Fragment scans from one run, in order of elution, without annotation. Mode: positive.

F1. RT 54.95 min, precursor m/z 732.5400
184.0004 = 10000 | 392.2610 = 712 | 393.2747 = 1174 | 394.2690 = 740 | 591.5670 = 3267 | 714.6022 = 517

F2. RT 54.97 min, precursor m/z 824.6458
184.0078 = 10000 | 184.9663 = 312 | 551.5256 = 418 | 625.5298 = 464 | 639.5768 = 447 | 643.6647 = 520 | 683.6452 = 7051 | 764.6602 = 576 | 765.5768 = 913

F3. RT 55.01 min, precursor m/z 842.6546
183.9991 = 10000 | 505.2543 = 527 | 657.6931 = 1536 | 782.6759 = 491 | 783.5684 = 1127 | 784.5464 = 370 | 799.6278 = 411 | 825.6993 = 432

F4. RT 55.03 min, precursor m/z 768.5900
183.9968 = 2355 | 587.6097 = 538 | 588.6121 = 405 | 627.5591 = 10000 | 709.5393 = 1587 | 725.5165 = 360

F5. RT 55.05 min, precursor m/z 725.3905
333.3135 = 2534 | 339.9796 = 1945 | 351.3315 = 10000 | 364.2637 = 619 | 365.2411 = 445 | 708.3091 = 6069

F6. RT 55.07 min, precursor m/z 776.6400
184.0155 = 10000 | 185.0133 = 2361 | 186.0277 = 958 | 385.2618 = 2939 | 387.2576 = 638 | 390.2525 = 1641 | 392.2919 = 8184 | 577.5299 = 613 | 591.5899 = 1665 | 633.6224 = 509 | 634.6035 = 662 | 635.6296 = 7026 | 652.6283 = 1123 | 733.5509 = 461 | 758.5897 = 1508

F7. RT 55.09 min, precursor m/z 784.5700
184.0002 = 10000 | 184.9128 = 428 | 392.2939 = 1187 | 393.2795 = 1250 | 394.2745 = 505 | 420.3005 = 469 | 421.2871 = 844 | 422.3701 = 509 | 599.5121 = 331 | 600.5066 = 416 | 601.5413 = 493 | 603.6524 = 384 | 604.6235 = 654 | 622.6464 = 583 | 643.6161 = 2861 | 724.5167 = 2617 | 725.5356 = 4385 | 766.6619 = 2529

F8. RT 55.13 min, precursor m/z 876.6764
183.9963 = 7842 | 577.5714 = 2693 | 603.6272 = 1481 | 691.7659 = 584 | 735.6750 = 10000 | 745.6838 = 390 | 817.6644 = 373 | 859.8896 = 967

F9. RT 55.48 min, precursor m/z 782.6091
146.9805 = 1326 | 184.0719 = 10000 | 363.2861 = 1143 | 391.3173 = 1235 | 577.5139 = 539 | 599.4960 = 839

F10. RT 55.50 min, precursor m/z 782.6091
184.0390 = 3000 | 363.2822 = 1549 | 391.3372 = 2321 | 392.3031 = 6475 | 393.3211 = 467 | 420.3183 = 6245 | 421.3173 = 477 | 599.5408 = 1624 | 602.6372 = 791 | 620.6391 = 301 | 641.6254 = 2522 | 723.5383 = 10000 | 724.5117 = 366 | 764.6407 = 1947

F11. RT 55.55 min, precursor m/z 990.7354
311.2974 = 974 | 312.3692 = 1012 | 339.3701 = 1214 | 508.3867 = 1704 | 606.6951 = 1431 | 607.7387 = 1252 | 629.5385 = 1003 | 648.6906 = 4944 | 663.8810 = 1967 | 664.6922 = 1169 | 665.9280 = 1763 | 666.8206 = 3311 | 675.0430 = 1229 | 689.5899 = 1416 | 691.8178 = 2678 | 715.8279 = 964 | 717.8763 = 1399 | 762.3538 = 1450 | 804.5665 = 2129 | 810.7112 = 2177 | 817.7999 = 1760 | 832.5949 = 1663 | 838.8495 = 3601 | 854.6082 = 7832 | 866.7599 = 1346 | 872.9050 = 1422 | 904.5198 = 1545 | 905.6671 = 2954 | 908.4409 = 1442 | 931.5959 = 2144 | 955.5728 = 3135 | 956.2033 = 1416 | 972.2689 = 5684 | 973.0081 = 10000 | 973.8102 = 4839 | 979.7312 = 2739

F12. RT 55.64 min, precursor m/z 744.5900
184.0348 = 10000 | 339.2661 = 376 | 378.2601 = 552 | 392.2562 = 782 | 406.3083 = 1324 | 420.3232 = 379 | 504.3770 = 751 | 603.5725 = 9634 | 726.6547 = 527

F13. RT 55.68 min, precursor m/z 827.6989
184.0318 = 10000 | 185.0135 = 437 | 627.5797 = 394 | 628.5842 = 3611 | 685.7470 = 395 | 686.6642 = 3333 | 768.6447 = 304 | 809.7169 = 1820

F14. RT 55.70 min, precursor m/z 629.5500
163.0903 = 378 | 175.0924 = 307 | 203.1995 = 410 | 264.2393 = 3618 | 265.2816 = 573 | 267.2226 = 618 | 271.2033 = 1277 | 289.2440 = 1007 | 327.2286 = 522 | 341.2934 = 10000 | 342.3090 = 4221 | 343.3229 = 2480 | 345.2679 = 3513 | 346.2425 = 361 | 361.2825 = 353 | 537.6215 = 654 | 555.5583 = 656 | 573.5501 = 610 | 610.6892 = 435 | 611.6416 = 1741 | 612.6312 = 1091

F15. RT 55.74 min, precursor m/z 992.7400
351.9569 = 607 | 372.2852 = 640 | 389.3536 = 614 | 390.1987 = 646 | 492.3571 = 665 | 579.6169 = 662 | 588.3444 = 633 | 627.4924 = 598 | 635.7488 = 1390 | 645.8576 = 680 | 650.6396 = 1326 | 668.8467 = 1120 | 690.7583 = 1218 | 691.6917 = 1287 | 710.7452 = 605 | 711.8715 = 565 | 719.7383 = 781 | 722.7916 = 666 | 730.4852 = 1311 | 778.3498 = 2437 | 793.5610 = 771 | 838.6019 = 787 | 842.7489 = 934 | 846.5607 = 1055 | 856.6483 = 10000 | 858.7336 = 645 | 876.1623 = 1140 | 887.4227 = 1987 | 910.7593 = 1382 | 931.6708 = 585 | 932.6421 = 1182 | 934.6860 = 1530 | 936.5991 = 622 | 948.8752 = 1598 | 974.7393 = 4885 | 975.7289 = 2053

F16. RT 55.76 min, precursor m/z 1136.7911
632.6411 = 3831 | 650.6584 = 855 | 794.8812 = 320 | 956.8780 = 1366 | 974.8084 = 1533 | 1118.8883 = 10000 | 1119.9628 = 708

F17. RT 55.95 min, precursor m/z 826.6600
184.0224 = 7690 | 184.9029 = 375 | 627.5590 = 10000 | 628.2656 = 398 | 641.6817 = 396 | 684.6842 = 479 | 685.6686 = 8438 | 767.5562 = 841 | 768.5807 = 373 | 808.6722 = 547 | 826.6632 = 588

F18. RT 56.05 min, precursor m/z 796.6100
183.9994 = 7476 | 392.2740 = 440 | 459.2437 = 614 | 523.4451 = 434 | 604.6078 = 499 | 613.6335 = 345 | 616.6127 = 10000 | 618.6446 = 1074 | 634.6118 = 4561 | 655.5870 = 6475 | 736.6052 = 323 | 737.5526 = 7368 | 738.5897 = 577 | 753.5124 = 543 | 779.5735 = 350

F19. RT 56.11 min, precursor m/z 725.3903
333.3399 = 2449 | 339.9760 = 1759 | 351.3423 = 8843 | 361.2797 = 2517 | 362.2782 = 2615 | 364.2656 = 10000 | 365.2538 = 7422 | 600.6532 = 535 | 601.5833 = 520 | 627.5711 = 787 | 666.5333 = 4685 | 669.5607 = 1527 | 681.5341 = 813 | 682.5250 = 662 | 706.6548 = 392 | 707.6626 = 4377 | 708.4258 = 4541

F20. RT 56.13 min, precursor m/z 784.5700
184.0193 = 10000 | 184.9064 = 510 | 339.3418 = 762 | 367.3424 = 355 | 390.2689 = 3884 | 392.3578 = 351 | 393.3217 = 321 | 395.3532 = 1392 | 418.3129 = 1409 | 421.4193 = 403 | 446.3522 = 4978 | 599.5632 = 510 | 600.5591 = 370 | 601.5364 = 648 | 643.6533 = 4536 | 724.5640 = 1628 | 725.5507 = 5557 | 766.6296 = 1782

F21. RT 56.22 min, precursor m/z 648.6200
266.2162 = 621 | 592.4088 = 403 | 618.6473 = 355 | 630.6167 = 10000 | 631.6132 = 1042

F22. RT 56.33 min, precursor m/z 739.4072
265.2255 = 873 | 303.2410 = 598 | 340.0011 = 1765 | 347.3470 = 2842 | 365.3613 = 10000 | 378.2822 = 1088 | 379.2798 = 872 | 419.3041 = 326 | 475.3723 = 512 | 592.7264 = 329 | 598.5699 = 679 | 603.5841 = 1112 | 614.6974 = 607 | 615.6033 = 420 | 680.5341 = 539 | 683.5257 = 798 | 721.9126 = 2266 | 722.5419 = 4062

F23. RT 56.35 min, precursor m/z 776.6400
184.0201 = 6875 | 184.9958 = 1880 | 186.0182 = 676 | 385.2693 = 3494 | 387.2708 = 837 | 390.2697 = 2036 | 392.2856 = 10000 | 577.5521 = 1230 | 591.5770 = 3464 | 635.6060 = 2047 | 652.6277 = 776 | 733.6265 = 726 | 758.5776 = 1913

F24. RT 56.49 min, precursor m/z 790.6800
184.0089 = 10000 | 184.9807 = 1498 | 605.5812 = 3621 | 649.5515 = 608 | 772.7292 = 651

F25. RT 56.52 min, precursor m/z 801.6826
184.0181 = 10000 | 185.0237 = 1232 | 603.5892 = 469 | 640.6331 = 444 | 661.6433 = 810 | 759.5626 = 593 | 784.7495 = 1527

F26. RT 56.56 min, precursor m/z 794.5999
184.0253 = 10000 | 434.3494 = 362 | 523.5641 = 493 | 614.6446 = 414 | 653.5850 = 7412 | 670.7189 = 336 | 735.5621 = 3438 | 776.5235 = 342 | 794.5907 = 566

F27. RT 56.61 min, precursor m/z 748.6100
184.0186 = 10000 | 184.9968 = 521 | 364.2364 = 2671 | 385.2608 = 1014 | 607.5854 = 1528 | 730.5439 = 507

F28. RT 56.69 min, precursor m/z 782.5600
184.0146 = 3586 | 363.3691 = 330 | 391.3378 = 334 | 392.2948 = 934 | 420.3140 = 1387 | 599.5439 = 1682 | 601.6666 = 711 | 602.6398 = 986 | 620.6494 = 327 | 641.6387 = 1312 | 723.5388 = 10000 | 738.6213 = 446 | 739.5982 = 326 | 764.5779 = 436

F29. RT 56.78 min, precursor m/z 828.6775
184.0122 = 10000 | 184.9519 = 546 | 629.5767 = 1860 | 643.6606 = 316 | 666.6937 = 1423 | 687.6556 = 1019 | 769.5549 = 936 | 785.6365 = 306 | 810.7268 = 1281

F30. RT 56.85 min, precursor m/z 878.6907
184.0149 = 10000 | 184.9081 = 513 | 577.6021 = 758 | 579.5896 = 922 | 592.5946 = 396 | 605.5847 = 555 | 737.6826 = 1506 | 861.8043 = 328

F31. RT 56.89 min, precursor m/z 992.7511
635.7681 = 361 | 650.7192 = 1059 | 663.7656 = 352 | 668.6928 = 10000 | 690.4655 = 386 | 809.6829 = 332 | 812.8934 = 402 | 822.4631 = 464 | 830.7435 = 3247 | 856.6097 = 1997 | 910.5617 = 442 | 974.9468 = 2286 | 975.8193 = 1337 | 986.6675 = 449

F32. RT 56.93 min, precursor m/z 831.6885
184.0031 = 10000 | 184.9286 = 907 | 669.7010 = 1927 | 705.5284 = 640 | 772.5392 = 388 | 773.5226 = 606 | 788.6338 = 322 | 813.7321 = 3123

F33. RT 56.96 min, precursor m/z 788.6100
184.0178 = 10000 | 184.9865 = 473 | 603.5559 = 1857 | 647.6124 = 1272

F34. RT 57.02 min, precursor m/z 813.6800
184.0014 = 10000 | 620.7133 = 317 | 627.5731 = 451 | 628.5617 = 4814 | 630.6549 = 600 | 631.6653 = 2250 | 632.6460 = 4067 | 633.6537 = 3792 | 634.6500 = 472 | 635.6109 = 306 | 649.6881 = 884 | 650.6476 = 2318 | 651.6494 = 2460 | 753.6727 = 861 | 754.6491 = 879 | 795.7108 = 2456

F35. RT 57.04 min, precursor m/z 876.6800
183.9944 = 10000 | 577.5449 = 3987 | 579.5619 = 402 | 603.5833 = 1907 | 605.6198 = 428 | 691.7406 = 561 | 735.7000 = 1001 | 817.6202 = 562 | 859.8168 = 959

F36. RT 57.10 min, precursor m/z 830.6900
184.0155 = 10000 | 185.0123 = 1414 | 668.6880 = 764 | 689.6608 = 804 | 771.5538 = 533 | 787.5992 = 794 | 812.7485 = 1046

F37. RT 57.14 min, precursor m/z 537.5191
99.1257 = 743 | 113.0751 = 810 | 123.1385 = 592 | 127.1018 = 1103 | 137.1556 = 507 | 141.0603 = 1749 | 151.1879 = 348 | 155.0939 = 2056 | 165.1454 = 392 | 169.1086 = 1555 | 183.2004 = 992 | 221.2636 = 332 | 225.1807 = 3655 | 239.1769 = 1292 | 242.2700 = 458 | 257.2974 = 696 | 263.2285 = 2473 | 270.2364 = 339 | 281.2139 = 10000 | 282.0575 = 1066 | 297.2657 = 3115 | 299.2885 = 371 | 309.3095 = 450 | 313.1942 = 343 | 504.0837 = 2181 | 505.1561 = 453 | 518.7077 = 620 | 520.0431 = 9126 | 521.1521 = 1599

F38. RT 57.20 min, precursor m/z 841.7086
184.0451 = 10000 | 656.6309 = 1296 | 717.7540 = 586 | 823.7656 = 3125

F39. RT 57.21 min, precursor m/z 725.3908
333.2895 = 2634 | 339.9484 = 1858 | 351.3307 = 10000 | 361.2580 = 2000 | 362.2471 = 2666 | 364.2368 = 8462 | 365.2402 = 7378 | 600.5763 = 327 | 601.5734 = 638 | 627.4907 = 721 | 666.5090 = 4785 | 669.4973 = 2598 | 681.5371 = 584 | 682.5966 = 486 | 706.7350 = 552 | 707.5858 = 4624 | 708.3673 = 5908

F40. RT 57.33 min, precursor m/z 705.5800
184.0438 = 10000 | 185.0299 = 416 | 453.2505 = 836 | 579.4199 = 7510 | 580.3922 = 369 | 687.6219 = 827

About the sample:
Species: Homo sapiens
Acquired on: LTQ Orbitrap Velos
Preparation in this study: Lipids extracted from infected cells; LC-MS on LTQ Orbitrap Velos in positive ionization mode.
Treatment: icSARS-CoV infection
Strain: 2B4
Dose: MOI 5
Material: cells
Time: 36 h post-infection
Method: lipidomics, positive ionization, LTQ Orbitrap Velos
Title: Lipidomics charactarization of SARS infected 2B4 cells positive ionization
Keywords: proteomics
